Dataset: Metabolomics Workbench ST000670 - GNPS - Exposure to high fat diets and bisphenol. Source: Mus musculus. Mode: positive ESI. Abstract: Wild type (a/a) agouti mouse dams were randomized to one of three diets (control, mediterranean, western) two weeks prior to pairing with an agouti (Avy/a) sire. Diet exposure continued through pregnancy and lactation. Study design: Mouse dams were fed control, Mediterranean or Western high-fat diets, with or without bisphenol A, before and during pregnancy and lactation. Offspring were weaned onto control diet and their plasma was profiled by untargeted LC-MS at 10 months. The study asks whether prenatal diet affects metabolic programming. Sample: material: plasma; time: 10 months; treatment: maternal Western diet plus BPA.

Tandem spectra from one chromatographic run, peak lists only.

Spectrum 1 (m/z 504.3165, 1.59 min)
peak_list = [(499.348,100),(481.335,11),(478.324,2),(363.287,11),(187.077,3),(186.077,8),(185.076,5),(184.073,13)]

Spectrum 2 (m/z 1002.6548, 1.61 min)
peak_list = [(992.673,4),(991.672,100),(599.440,2),(518.321,3),(496.340,61),(478.329,7),(184.073,3)]

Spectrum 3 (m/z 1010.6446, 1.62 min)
peak_list = [(1010.644,41),(1003.164,11),(1002.660,26),(992.680,10),(991.670,100),(926.525,2),(518.321,11),(510.355,4),(496.339,22)]

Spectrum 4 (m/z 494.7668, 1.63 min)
peak_list = [(479.331,4),(478.332,32),(478.224,7),(435.170,22),(375.190,6),(229.001,25),(184.071,100),(183.040,10),(165.032,13),(125.001,23),(104.106,12),(57.083,2)]

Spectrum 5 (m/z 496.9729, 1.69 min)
peak_list = [(479.333,25),(478.329,12),(314.277,3),(313.273,3),(185.076,16),(184.073,100),(125.000,7),(105.110,3),(104.108,21),(86.097,4)]

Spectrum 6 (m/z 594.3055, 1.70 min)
peak_list = [(594.306,100),(592.406,1),(552.299,1),(535.277,2),(534.286,8),(497.342,17),(496.338,5),(479.333,5),(478.330,2),(478.259,7),(475.211,3),(467.212,1),(449.198,3),(437.194,3),(420.262,1),(419.187,1),(314.277,1),(313.274,1),(254.992,1),(216.978,1),(198.967,1),(185.076,5),(184.073,28),(125.000,2),(104.107,3)]

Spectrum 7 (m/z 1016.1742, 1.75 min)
peak_list = [(1016.171,5),(1014.658,7),(1013.657,6),(992.677,6),(991.676,7),(790.585,100),(790.500,3),(591.356,12),(544.337,3),(522.355,6),(518.321,4),(497.340,2),(496.339,8)]

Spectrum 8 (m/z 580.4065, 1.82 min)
peak_list = [(580.406,9),(560.311,14),(522.355,100),(504.344,5),(501.236,4),(184.073,11)]

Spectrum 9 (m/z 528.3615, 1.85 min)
peak_list = [(528.363,100),(487.198,4),(469.291,34),(425.262,2),(387.289,1),(385.292,62),(345.298,1),(339.288,3),(325.212,4),(319.282,2),(161.019,2),(104.107,5)]

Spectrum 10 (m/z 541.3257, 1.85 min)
peak_list = [(528.362,100),(523.357,11),(511.792,4),(504.345,47),(504.274,9),(501.230,7),(487.202,5),(475.212,18),(469.289,48),(457.208,3),(451.276,3),(445.269,4),(445.204,2),(441.211,3),(425.258,4),(385.292,19),(339.289,18),(339.218,7),(334.957,2),(321.208,2),(240.098,6),(228.978,2),(219.172,7),(185.076,4),(184.072,25),(124.999,2),(104.106,34),(86.096,3)]

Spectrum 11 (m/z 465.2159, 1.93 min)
peak_list = [(465.220,7),(409.120,2),(331.146,45),(325.211,63),(313.136,7),(299.119,7),(281.108,5),(259.012,7),(237.163,26),(235.147,100),(225.069,6),(223.147,10),(222.142,4),(220.124,37),(213.051,4),(211.057,3),(197.071,11),(185.075,2),(149.051,3),(145.102,3),(131.085,4),(119.085,10)]

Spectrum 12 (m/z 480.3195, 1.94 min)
peak_list = [(480.316,91),(465.216,2),(462.297,34),(419.255,6),(339.289,100),(331.146,6),(308.295,9),(265.252,3),(240.100,5),(235.148,6),(220.124,4),(216.063,2),(184.074,8),(181.025,6),(124.999,5),(104.107,4),(86.097,2),(62.062,2)]
